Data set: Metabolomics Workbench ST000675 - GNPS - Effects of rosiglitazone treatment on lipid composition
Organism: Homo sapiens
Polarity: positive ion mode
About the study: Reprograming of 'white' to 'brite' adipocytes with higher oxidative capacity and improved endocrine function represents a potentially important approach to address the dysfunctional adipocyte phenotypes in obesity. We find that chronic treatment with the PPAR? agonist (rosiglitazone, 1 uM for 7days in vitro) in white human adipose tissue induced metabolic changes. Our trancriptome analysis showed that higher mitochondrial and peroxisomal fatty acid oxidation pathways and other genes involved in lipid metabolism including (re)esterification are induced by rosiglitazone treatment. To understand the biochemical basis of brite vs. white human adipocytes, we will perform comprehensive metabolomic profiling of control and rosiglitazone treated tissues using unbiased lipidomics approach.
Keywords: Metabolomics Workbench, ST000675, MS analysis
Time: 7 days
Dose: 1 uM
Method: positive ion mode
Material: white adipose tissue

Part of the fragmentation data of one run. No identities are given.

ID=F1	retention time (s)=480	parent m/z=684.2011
peak_mz,height
147.0648,19
207.0325,27
221.0847,54
266.9975,32
281.0518,38
324.9756,12
324.9895,13
341.0171,239
355.0688,124
400.9839,62
429.0868,287
445.1159,21
475.0130,10
651.1169,12
684.2004,999

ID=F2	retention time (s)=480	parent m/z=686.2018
peak_mz,height
207.0275,28
208.0325,11
209.0230,11
221.0854,51
222.0854,14
223.0709,9
266.9980,23
268.9928,9
269.0090,9
341.0175,93
342.0219,28
343.0125,135
355.0710,73
356.0630,11
357.0665,107
400.9940,27
402.9777,8
429.0849,99
430.0933,52
431.0827,153
491.0466,13
686.2013,999

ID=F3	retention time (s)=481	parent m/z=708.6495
peak_mz,height
88.0779,52
88.1133,524
409.2978,19
435.2995,16
451.3045,51
495.2630,25
531.4716,22
551.3259,22
626.5183,24
663.4459,19
690.5250,37
691.4818,45
691.5858,37
708.6394,999

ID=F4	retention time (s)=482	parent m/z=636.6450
peak_mz,height
59.0641,171
263.2333,31
337.2748,498
339.2908,534
601.5204,999
619.5330,236
636.6431,834

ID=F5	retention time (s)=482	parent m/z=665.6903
peak_mz,height
337.2753,158
338.2794,163
339.2916,181
340.2945,185
365.3074,160
366.3108,203
367.3227,164
368.3258,222
630.5551,999
648.5659,288

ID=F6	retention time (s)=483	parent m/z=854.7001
peak_mz,height
184.0762,57
279.2356,33
495.3657,97
495.3882,32
521.3844,175
523.4725,40
557.4164,133
559.4419,34
563.4630,76
577.5178,127
579.5347,41
599.4994,90
759.6041,47
765.5540,52
766.5631,201
819.6589,60
819.7034,70
836.6251,42
836.6697,60
837.6259,43
837.6590,77
854.6950,999

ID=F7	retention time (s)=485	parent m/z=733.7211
peak_mz,height
88.1143,274
123.0877,19
133.0827,26
184.0670,31
262.2523,37
272.1082,197
273.1106,132
309.2808,472
310.2846,231
397.3399,23
450.3335,49
533.4161,53
579.5319,55
628.5934,215
646.6057,116
646.6337,109
651.5332,29
673.4525,59
727.8672,116
733.7188,999

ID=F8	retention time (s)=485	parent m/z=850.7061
peak_mz,height
491.3728,471
493.3893,323
519.4306,37
520.4371,39
521.4532,186
523.4723,30
533.4193,47
535.4265,41
559.4379,62
577.4427,50
601.5179,248
605.4724,37
615.4926,47
633.5024,35
715.5789,32
755.6172,38
773.6343,67
797.6703,44
799.6760,69
815.6756,351
832.6895,43
850.7075,999

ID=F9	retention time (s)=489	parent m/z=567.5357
peak_mz,height
123.1132,338
255.2965,292
257.1853,293
285.2245,411
311.2658,860
549.5200,285
549.5458,999
549.5754,428
549.5984,143
567.5387,725

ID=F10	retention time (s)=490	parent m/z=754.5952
peak_mz,height
407.3225,145
453.3640,85
454.3599,332
455.3668,71
463.3647,86
479.3748,252
480.3742,708
481.3654,999
509.4167,98
521.4506,157
537.4537,318
549.4878,927
551.5074,341
577.5289,200
578.5189,106
579.5284,187
669.5312,112
669.5552,179
672.5471,78
719.6299,75
737.5941,152
737.6434,119

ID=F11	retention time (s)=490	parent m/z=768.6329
peak_mz,height
453.3591,37
467.3310,22
467.3619,35
468.3783,68
469.3519,46
469.3821,33
477.3857,24
481.4229,28
493.4158,27
494.3918,40
495.3479,37
495.3786,174
497.3896,112
523.4005,69
523.4872,33
549.4880,88
551.5009,43
575.4982,27
578.5132,23
579.5295,107
733.6437,35
768.6433,999

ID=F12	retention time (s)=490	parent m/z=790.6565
peak_mz,height
265.2522,13
467.3684,19
489.3615,19
491.3737,434
493.3910,219
503.3803,13
517.3887,247
519.4071,48
523.4612,15
545.4211,34
549.4874,74
575.5027,72
601.5184,155
603.5384,17
605.5499,295
755.6052,16
773.6294,206
790.6506,999

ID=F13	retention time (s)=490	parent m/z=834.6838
peak_mz,height
223.1344,17
361.2727,30
474.3734,26
493.3938,25
518.4285,16
519.4307,19
535.3995,140
536.3995,17
537.4478,18
543.4065,16
545.4606,27
561.4164,209
573.4785,16
575.5033,14
577.5198,127
591.4933,17
598.5107,17
603.5245,16
799.6692,249
817.6417,31
817.6840,32
834.6771,999

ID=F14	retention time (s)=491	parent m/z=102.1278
peak_mz,height
58.0685,124
60.0488,575
60.0851,126
72.0823,25
74.1013,79
102.1301,999

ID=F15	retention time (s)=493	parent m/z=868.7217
peak_mz,height
277.2168,15
293.2087,17
437.3359,13
477.3559,23
505.3889,15
509.3836,37
523.4730,237
533.4570,14
535.4010,50
561.4517,158
577.4485,39
577.5225,36
589.4813,109
595.4601,18
605.4804,22
693.5649,163
773.6328,17
817.6937,97
833.6841,15
850.7181,14
851.6895,14
868.7208,999

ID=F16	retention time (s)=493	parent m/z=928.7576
peak_mz,height
277.2159,11
489.3575,16
531.4049,12
595.4720,9
599.5043,70
601.5151,16
603.5356,13
611.4699,42
613.4830,109
615.5004,43
629.4748,21
631.4971,18
769.5984,58
793.6357,15
811.6340,9
875.7092,53
893.7179,219
910.7260,20
910.7614,11
911.7097,21
911.7419,44
928.7516,999

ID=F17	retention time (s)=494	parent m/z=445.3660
peak_mz,height
69.0750,23
123.0834,82
139.0799,66
289.2906,126
307.2988,465
316.1758,33
385.3438,109
399.3607,37
427.3618,154
428.2566,38
445.3642,999

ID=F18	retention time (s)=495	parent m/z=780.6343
peak_mz,height
465.3894,88
479.3728,151
480.3737,320
481.3647,749
489.3902,70
493.4259,131
505.3952,90
506.3914,312
507.3712,999
509.4214,57
521.4576,84
547.4761,115
549.4898,54
563.4686,175
575.5035,452
577.5163,413
579.5222,99
591.4980,131
605.5392,64
745.6035,84
745.6368,86
763.6355,275

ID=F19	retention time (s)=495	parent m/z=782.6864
peak_mz,height
465.3988,229
467.4029,999
482.3545,78
483.3901,107
491.4084,228
493.4253,476
495.4428,311
509.3805,146
509.4158,128
519.4426,241
521.4603,114
523.4688,93
547.4727,365
549.4827,101
549.5049,84
551.4991,92
575.4993,259
577.5187,230
578.5186,92
593.4964,114
747.6516,263
765.6524,324

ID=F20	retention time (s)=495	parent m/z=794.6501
peak_mz,height
185.1171,12
264.2677,13
479.3687,19
489.3590,16
494.3870,12
495.3708,58
497.3811,227
503.4083,24
520.4050,13
521.3818,360
523.3992,21
575.4997,252
577.5192,38
605.5433,14
745.6000,55
759.6459,35
777.6390,20
794.6542,999

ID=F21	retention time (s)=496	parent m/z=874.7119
peak_mz,height
293.2118,38
545.4504,61
547.4706,179
549.4862,56
559.4309,28
561.4478,25
575.4224,40
577.4423,91
585.4468,25
601.4435,53
603.4608,68
611.4636,47
613.4829,28
629.4747,170
631.4890,21
689.6444,30
821.6691,52
823.6829,131
839.6749,149
856.7001,45
857.6791,68
874.7066,999

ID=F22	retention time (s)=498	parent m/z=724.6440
peak_mz,height
88.1136,344
339.2935,11
423.3056,20
425.3282,32
451.3406,27
465.3904,19
467.3682,15
468.3805,17
493.4286,54
495.4454,17
521.4537,202
549.4884,17
577.5157,77
605.5475,48
707.5696,38
724.6376,999

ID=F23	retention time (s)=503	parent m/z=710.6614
peak_mz,height
74.0964,46
88.0747,90
88.1144,999
89.1246,45
265.2720,59
313.2813,64
383.3225,94
453.3132,243
591.5632,58
605.6155,443
623.6121,60
692.5711,32
693.5539,63
710.6566,951

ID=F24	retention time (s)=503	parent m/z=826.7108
peak_mz,height
467.3724,500
493.3887,999
496.4418,51
497.4441,52
535.4269,42
549.4881,37
577.5173,402
749.6304,35
791.6758,325
808.6987,86

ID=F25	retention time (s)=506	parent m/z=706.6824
peak_mz,height
263.2375,57
407.3164,268
409.3321,999
411.3483,49
435.3476,397
463.3796,158
489.3944,664
491.4101,273
517.4236,245
519.4416,672
545.4574,89
573.4877,370
601.5182,244
689.5723,161

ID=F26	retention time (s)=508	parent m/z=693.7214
peak_mz,height
88.1143,436
262.2547,35
266.2851,17
337.2753,15
338.2797,15
339.2890,31
340.2913,33
368.3232,16
393.3392,24
394.3407,37
396.3570,24
578.5208,14
588.6050,24
606.6199,167
612.6113,14
630.6226,122
648.6315,42
658.5872,207
676.6003,54
693.7232,999

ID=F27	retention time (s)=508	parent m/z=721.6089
peak_mz,height
59.0640,127
74.0990,15
88.1149,43
89.1157,11
116.1446,22
262.2548,17
264.2723,8
321.2200,6
580.5327,28
604.6057,9
606.5281,15
606.5601,12
630.6153,70
634.6333,11
648.6031,22
648.6372,21
661.5018,25
661.5433,38
721.6104,999

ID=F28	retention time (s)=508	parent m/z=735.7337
peak_mz,height
88.1142,301
102.1282,11
262.2527,42
477.3614,10
612.6042,10
612.6260,10
630.6185,212
632.6191,10
634.6512,12
648.6309,109
735.7324,999

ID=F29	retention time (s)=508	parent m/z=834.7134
peak_mz,height
261.2211,61
517.4262,83
519.4407,127
521.4579,200
535.4058,81
537.4409,45
543.4435,48
545.4568,129
547.4702,155
563.4665,55
571.4703,77
573.4877,93
575.5084,44
599.5051,132
603.5281,30
781.6664,78
799.6805,999
817.6935,53
834.7100,749

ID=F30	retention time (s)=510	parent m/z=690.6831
peak_mz,height
59.0649,113
266.2983,29
269.2277,16
287.2412,49
361.2815,38
369.3402,159
467.4128,13
528.4970,27
546.5539,19
575.4833,38
575.5070,14
589.5979,24
589.6162,36
602.5267,46
614.6205,92
632.6266,15
655.5677,68
672.5549,26
672.5927,23
673.5598,26
673.5783,33
690.6872,999

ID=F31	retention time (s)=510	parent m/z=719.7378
peak_mz,height
88.1137,382
266.2876,21
614.6178,28
632.6349,175
719.7374,999

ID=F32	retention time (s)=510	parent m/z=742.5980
peak_mz,height
161.1317,60
445.3295,151
519.4402,765
525.3938,263
527.4076,41
551.5059,28
742.5972,999

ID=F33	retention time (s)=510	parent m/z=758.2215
peak_mz,height
147.0667,22
207.0351,25
221.0832,32
265.0235,6
267.0013,12
281.0504,166
295.1036,16
324.9886,8
326.9654,21
341.0235,57
355.0702,45
369.1274,8
400.9880,18
415.0333,62
429.0892,90
475.0099,9
503.1042,106
739.6451,53
740.5980,7
741.1907,7
758.2192,999

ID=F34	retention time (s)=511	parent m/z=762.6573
peak_mz,height
74.0991,149
83.0889,17
88.1151,28
100.1147,16
184.0735,42
239.2296,11
282.0482,17
283.0457,38
284.0477,12
341.0111,10
505.0889,33
507.0892,12
507.1155,12
547.4716,17
562.4633,9
575.5043,30
577.5179,264
621.6304,18
702.5018,19
745.5942,20
745.6478,15
762.6569,999

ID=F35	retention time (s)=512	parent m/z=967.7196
peak_mz,height
625.5133,9
795.6084,14
797.6066,17
797.6321,43
807.6111,100
821.6146,28
821.6488,20
822.6682,8
843.6288,33
843.6568,11
849.6523,204
855.6219,23
857.6328,19
863.6720,179
864.6606,13
879.6306,12
892.6816,13
907.6681,11
907.6969,13
909.6732,10
949.7248,15
967.7197,999

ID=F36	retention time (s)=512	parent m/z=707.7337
peak_mz,height
263.2364,37
407.3161,464
408.3203,638
409.3323,420
410.3362,589
411.3477,35
412.3516,43
433.3298,40
434.3334,66
436.3503,40
490.3982,75
519.4430,33
520.4429,128
574.4925,104
601.5200,112
602.5229,999
672.5649,39
690.5734,205

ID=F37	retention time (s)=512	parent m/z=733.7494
peak_mz,height
263.2373,40
434.3368,41
435.3467,684
436.3510,999
437.3626,81
438.3678,139
461.3620,37
462.3662,43
489.3922,71
490.3969,157
516.4115,91
517.4278,92
518.4291,255
520.4436,50
544.4502,55
545.4518,42
546.4568,171
572.4758,43
599.5003,141
600.5078,824
698.5746,48
716.5907,503

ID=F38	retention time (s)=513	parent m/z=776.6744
peak_mz,height
88.1141,253
313.2739,8
465.3931,74
467.4110,11
477.3570,15
493.4255,18
503.3616,10
503.3817,21
519.4393,44
520.4139,9
521.4575,15
545.4600,17
547.4733,88
573.4873,101
575.5038,135
601.5198,19
615.5085,14
759.6046,35
776.6683,999

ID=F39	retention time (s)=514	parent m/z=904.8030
peak_mz,height
467.3741,149
491.3741,231
507.4057,169
531.4056,286
574.4930,96
575.5040,956
577.5154,181
587.4689,140
589.4808,334
605.4733,136
607.4873,162
613.4835,554
615.4936,159
630.4823,123
631.4891,299
633.5038,108
769.6307,152
851.7097,355
853.7190,271
869.7203,999
886.7435,115
887.7308,209

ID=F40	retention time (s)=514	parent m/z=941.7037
peak_mz,height
575.5132,12
576.5133,8
577.5080,20
671.5160,14
729.5621,19
770.6108,12
771.6038,157
781.5845,79
789.5907,10
795.6075,35
795.6426,13
811.6359,11
817.6199,94
823.6360,124
831.6248,105
837.6569,111
839.6399,15
853.6561,10
869.6990,11
906.7058,16
923.7052,17
941.7083,999

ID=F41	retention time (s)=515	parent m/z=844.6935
peak_mz,height
493.4223,30
545.4180,792
547.4454,167
571.4338,146
573.4483,41
575.5037,92
603.5344,217
659.5933,30
809.6378,29
827.6732,876
844.6949,999

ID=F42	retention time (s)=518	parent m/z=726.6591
peak_mz,height
88.1143,279
363.2875,10
439.3808,20
453.3625,9
467.4103,82
495.4411,174
523.4716,153
691.6290,11
709.6147,26
726.6552,999

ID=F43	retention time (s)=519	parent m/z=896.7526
peak_mz,height
277.2159,10
313.2758,14
467.3745,62
479.3746,11
493.3857,14
505.3891,29
506.3971,14
551.5042,200
561.4693,17
589.4855,149
605.4770,39
623.4886,18
721.5995,37
762.6307,9
808.6229,14
845.7305,56
861.7065,23
878.6793,10
878.7224,10
879.6873,12
879.7266,19
896.7513,999

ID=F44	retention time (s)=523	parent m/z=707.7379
peak_mz,height
88.1142,379
266.2871,25
407.3195,31
408.3181,44
409.3249,42
410.3307,49
434.3345,21
465.3931,22
466.3987,20
490.3973,22
496.4508,24
520.4431,20
521.4539,23
522.4630,23
523.4679,27
524.4714,53
545.4612,23
602.5085,64
602.6366,23
620.6290,140
672.5935,54
707.7351,999

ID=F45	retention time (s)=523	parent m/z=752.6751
peak_mz,height
88.1142,389
479.3670,24
493.4255,36
495.4380,16
521.4559,207
523.4698,20
549.4856,259
577.5189,25
717.5870,12
735.6088,32
752.6705,999

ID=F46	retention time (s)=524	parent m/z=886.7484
peak_mz,height
569.4536,36
571.4713,92
573.4857,131
575.5012,74
589.4796,125
591.4949,40
595.4670,95
597.4852,71
599.5037,123
601.5149,35
615.4971,41
833.6995,42
851.7104,999
869.7186,70
886.7429,641

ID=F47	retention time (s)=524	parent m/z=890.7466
peak_mz,height
561.4848,83
563.5038,85
573.4630,55
574.4845,40
575.4902,84
577.5137,25
591.4604,61
599.4978,26
600.5004,24
601.5084,63
603.5350,29
605.4783,24
613.4836,46
617.4763,65
631.4924,56
837.7014,62
839.7083,114
855.7256,422
872.7376,34
873.7116,23
873.7432,29
890.7424,999

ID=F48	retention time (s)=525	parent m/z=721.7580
peak_mz,height
88.1143,99
421.3341,187
422.3336,371
423.3467,324
424.3502,454
426.3709,109
447.3470,113
475.3812,97
497.4467,146
503.4083,98
504.4121,235
519.4417,293
520.4429,999
523.5247,100
546.4562,116
548.4765,142
601.5093,107
602.5199,605
606.5552,126
616.5359,98
704.5934,197
721.7519,273

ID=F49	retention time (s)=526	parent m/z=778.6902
peak_mz,height
88.1139,247
473.3245,18
479.3748,22
481.3910,12
493.4162,13
505.3916,26
507.4066,12
519.4409,210
521.4640,14
533.4196,14
547.4726,368
549.4859,23
575.5056,91
577.5130,14
743.6277,25
761.6281,44
778.6839,999

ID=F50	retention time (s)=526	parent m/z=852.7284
peak_mz,height
259.2052,19
261.2211,31
277.2134,73
313.2752,18
523.4711,555
545.4528,101
561.4512,353
573.4847,83
589.4821,242
783.6805,46
799.6790,69
801.6932,158
817.6888,155
834.7151,76
852.7232,999

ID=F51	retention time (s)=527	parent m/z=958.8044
peak_mz,height
88.1137,17
599.5162,22
601.5182,42
603.5193,20
613.4796,62
615.5010,50
629.5469,39
641.5092,79
643.5203,28
667.5227,19
785.6334,16
799.6377,56
809.6386,19
905.7501,62
907.7413,61
922.7446,16
923.7629,223
940.7024,23
940.7389,17
940.7672,23
941.7403,71
958.8011,999

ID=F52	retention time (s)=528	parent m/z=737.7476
peak_mz,height
88.1145,325
264.2700,47
437.3560,23
438.3658,48
439.3650,37
440.3729,19
465.3801,39
471.3528,17
494.4234,21
519.4349,39
520.4348,47
521.4501,49
522.4494,62
548.4796,20
579.5344,19
614.6191,26
632.6324,189
650.6396,87
720.5139,32
720.5886,38
735.3005,18
737.7453,999

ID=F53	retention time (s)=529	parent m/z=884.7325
peak_mz,height
277.2169,65
563.4647,31
571.4707,25
573.4876,240
575.5030,42
585.4457,57
587.4669,357
589.4814,134
597.4854,66
599.5027,101
601.5159,25
611.4656,87
613.4830,277
796.6119,57
849.6949,53
866.6882,65
867.7056,632
884.7233,999

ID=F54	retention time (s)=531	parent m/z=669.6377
peak_mz,height
339.2917,97
340.2941,124
369.3374,123
370.3405,154
634.5839,999
652.5966,43

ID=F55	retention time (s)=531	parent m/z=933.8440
peak_mz,height
277.2183,76
493.3884,179
494.3922,154
533.4186,208
534.4232,282
576.5071,67
601.5141,67
602.5198,117
603.5325,354
604.5370,654
614.4853,136
615.4969,415
616.5023,694
617.5100,92
618.5114,110
634.5104,117
798.6625,141
880.7437,397
882.7520,284
898.7556,999
915.7716,189
916.7549,101

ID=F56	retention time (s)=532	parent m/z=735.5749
peak_mz,height
435.3476,389
436.3516,547
437.3629,701
438.3669,999
439.3751,96
440.3812,135
463.3790,117
464.3823,207
489.3946,134
490.3976,282
492.4134,135
517.4255,318
518.4290,808
519.4401,281
520.4444,658
546.4581,140
547.4727,128
548.4750,377
574.4894,165
601.5187,167
602.5220,918
718.6041,302

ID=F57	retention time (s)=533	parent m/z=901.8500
peak_mz,height
59.0640,47
291.1964,111
292.1963,54
575.5005,119
576.5068,206
577.5187,55
588.5110,49
598.4847,44
599.5016,49
600.5068,55
601.4964,65
602.4650,62
602.5221,92
603.4656,135
604.4695,238
627.4637,211
628.4634,370
645.5052,55
866.7288,543
867.7070,54
883.7319,257
884.7042,999

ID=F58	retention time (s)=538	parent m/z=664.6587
peak_mz,height
264.2661,162
266.2852,33
278.2853,283
282.2821,32
296.2940,52
407.3167,73
628.6320,104
646.6457,999
647.5573,73
664.6562,256

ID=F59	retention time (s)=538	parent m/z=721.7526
peak_mz,height
88.1144,363
337.2697,39
339.2809,19
340.2879,24
423.3835,33
424.3802,81
447.3481,24
448.3449,20
538.4992,33
576.4908,25
576.5218,22
580.5237,27
580.5441,27
588.4861,17
606.5364,26
606.5648,40
634.6496,109
648.6652,24
686.6138,297
704.6169,36
704.6443,33
721.7496,999

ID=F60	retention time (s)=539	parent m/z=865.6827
peak_mz,height
547.4705,210
548.4766,382
549.4863,245
550.4893,402
573.4859,226
574.4897,444
575.5022,341
576.5067,606
578.5193,36
601.5193,81
602.5230,181
812.7137,75
829.7292,41
830.7292,999
848.7423,182
865.6942,510

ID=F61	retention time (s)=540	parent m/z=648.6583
peak_mz,height
262.2561,24
265.2718,15
266.2847,14
268.2983,16
280.2623,14
282.3145,231
294.3210,13
300.3300,36
348.1796,24
366.3672,13
366.3923,8
382.4077,22
441.2892,28
442.2993,19
630.6170,36
630.6499,260
648.6627,999

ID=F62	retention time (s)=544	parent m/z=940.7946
peak_mz,height
575.4987,51
599.4991,34
601.5153,121
603.5215,39
623.5043,91
625.5175,84
627.5309,30
649.5178,43
905.7562,999
923.7590,67
940.7875,778

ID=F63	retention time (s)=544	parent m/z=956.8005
peak_mz,height
88.1139,46
575.4997,66
577.5155,13
589.4822,14
601.5150,80
602.5212,11
603.5322,46
623.4955,21
625.5161,22
627.5326,30
629.5466,15
639.4965,62
641.5148,48
649.5206,21
657.5070,17
665.5082,39
821.6584,20
903.7411,72
905.7557,183
921.7505,154
938.7799,62
956.8000,999
